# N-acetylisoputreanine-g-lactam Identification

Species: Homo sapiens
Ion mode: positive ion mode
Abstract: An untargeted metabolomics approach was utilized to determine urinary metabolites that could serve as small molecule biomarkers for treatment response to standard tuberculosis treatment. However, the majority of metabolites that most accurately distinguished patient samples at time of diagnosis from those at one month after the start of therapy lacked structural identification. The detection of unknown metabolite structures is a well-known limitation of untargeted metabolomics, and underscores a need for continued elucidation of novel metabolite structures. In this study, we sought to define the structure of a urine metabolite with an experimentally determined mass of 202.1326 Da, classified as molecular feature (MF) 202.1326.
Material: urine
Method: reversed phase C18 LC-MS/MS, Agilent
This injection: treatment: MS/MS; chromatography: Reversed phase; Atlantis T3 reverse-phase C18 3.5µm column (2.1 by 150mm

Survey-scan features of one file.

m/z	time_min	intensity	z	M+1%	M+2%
153.074	20.64	1.8e3	-	-	-
138.062	20.67	1.6e3	-	-	-
151.101	20.67	1.5e3	-	-	-
219.207	20.67	1.4e3	-	-	-
133.102	20.68	2.0e3	-	-	-
61.278	20.68	1.6e3	-	-	-
209.138	20.70	2.7e3	-	-	-
181.074	20.70	2.2e3	-	-	-
160.141	20.72	1.5e3	-	-	-
61.228	20.73	1.9e3	-	-	-
219.997	20.73	1.5e3	-	-	-
255.033	20.73	1.4e3	-	-	-
163.043	20.74	2.2e3	-	-	-
195.123	20.74	2.0e3	-	-	-
153.071	20.74	1.9e3	-	-	-
146.977	20.75	1.5e3	-	-	-
176.994	20.76	1.8e3	-	-	-
84.032	20.76	1.7e3	-	-	-
209.134	20.77	1.5e3	-	-	-
145.046	20.78	2.7e3	-	-	-
144.099	20.79	2.2e3	-	-	-
129.016	20.79	1.5e3	-	-	-
129.058	20.81	1.7e3	-	-	-
165.043	20.82	2.3e3	-	-	-
133.102	20.82	1.7e3	-	-	-
223.002	20.84	1.4e3	-	-	-
110.034	20.85	3.0e3	-	-	-
158.977	20.86	1.6e3	-	-	-
131.074	20.88	1.7e3	-	-	-
154.064	20.88	1.3e3	-	-	-
217.191	20.88	1.3e3	-	-	-
145.052	20.89	3.0e3	-	-	-
118.014	20.89	1.8e3	-	-	-
227.141	20.89	1.5e3	-	-	-
223.002	20.91	1.6e3	-	-	-
152.094	20.92	2.2e3	-	-	-
202.051	20.92	1.9e3	-	-	-
138.059	20.93	1.9e3	-	-	-
112.112	20.93	1.8e3	-	-	-
222.998	20.93	1.7e3	-	-	-
181.070	20.94	2.1e3	-	-	-
153.074	20.94	1.9e3	-	-	-
131.983	20.94	1.8e3	-	-	-
98.992	20.94	1.6e3	-	-	-
195.121	20.95	1.9e3	-	-	-
146.083	20.96	2.4e3	-	-	-
212.969	20.97	2.8e3	-	-	-
207.111	20.97	1.9e3	-	-	-
100.932	20.97	1.8e3	-	-	-
127.043	20.97	1.5e3	-	-	-
219.210	20.98	1.3e3	-	-	-
181.074	20.99	1.9e3	-	-	-
239.151	20.99	1.6e3	-	-	-
219.999	20.99	1.4e3	-	-	-
145.048	21.03	2.6e3	-	-	-
129.016	21.03	1.5e3	-	-	-
189.052	21.04	2.6e3	-	-	-
130.086	21.05	2.4e3	-	-	-
168.068	21.05	1.8e3	-	-	-
183.148	21.07	2.1e3	-	-	-
160.142	21.08	1.4e3	-	-	-
100.396	21.09	2.1e3	-	-	-
91.043	21.09	1.5e3	-	-	-
131.980	21.09	1.4e3	-	-	-
116.108	21.10	3.0e3	-	-	-
160.143	21.15	1.6e3	-	-	-
98.992	21.15	1.4e3	-	-	-
127.041	21.17	1.5e3	-	-	-
201.155	21.18	2.5e3	1	22	-
129.102	21.18	1.8e3	-	-	-
90.056	21.18	1.7e3	-	-	-
195.120	21.19	1.9e3	-	-	-
91.042	21.19	1.3e3	-	-	-
152.093	21.20	2.0e3	-	-	-
61.223	21.20	1.9e3	-	-	-
168.066	21.20	1.6e3	-	-	-
138.062	21.20	1.3e3	-	-	-
201.161	21.22	2.3e3	-	-	-
181.069	21.22	2.2e3	-	-	-
195.124	21.23	2.1e3	-	-	-
202.051	21.23	1.7e3	-	-	-
116.106	21.25	2.7e3	-	-	-
189.050	21.25	2.4e3	-	-	-
160.099	21.25	2.0e3	-	-	-
176.995	21.26	1.8e3	-	-	-
239.150	21.26	1.8e3	-	-	-
219.208	21.26	1.7e3	-	-	-
145.087	21.26	1.5e3	-	-	-
189.054	21.27	2.6e3	-	-	-
130.092	21.27	2.5e3	-	-	-
146.080	21.27	2.1e3	-	-	-
86.994	21.27	1.5e3	-	-	-
123.063	21.28	2.6e3	-	-	-
129.105	21.28	1.7e3	-	-	-
127.043	21.29	1.6e3	-	-	-
116.973	21.29	1.3e3	-	-	-
61.296	21.30	1.6e3	-	-	-
168.065	21.32	2.2e3	-	-	-
84.030	21.32	1.9e3	-	-	-
116.110	21.33	2.7e3	-	-	-
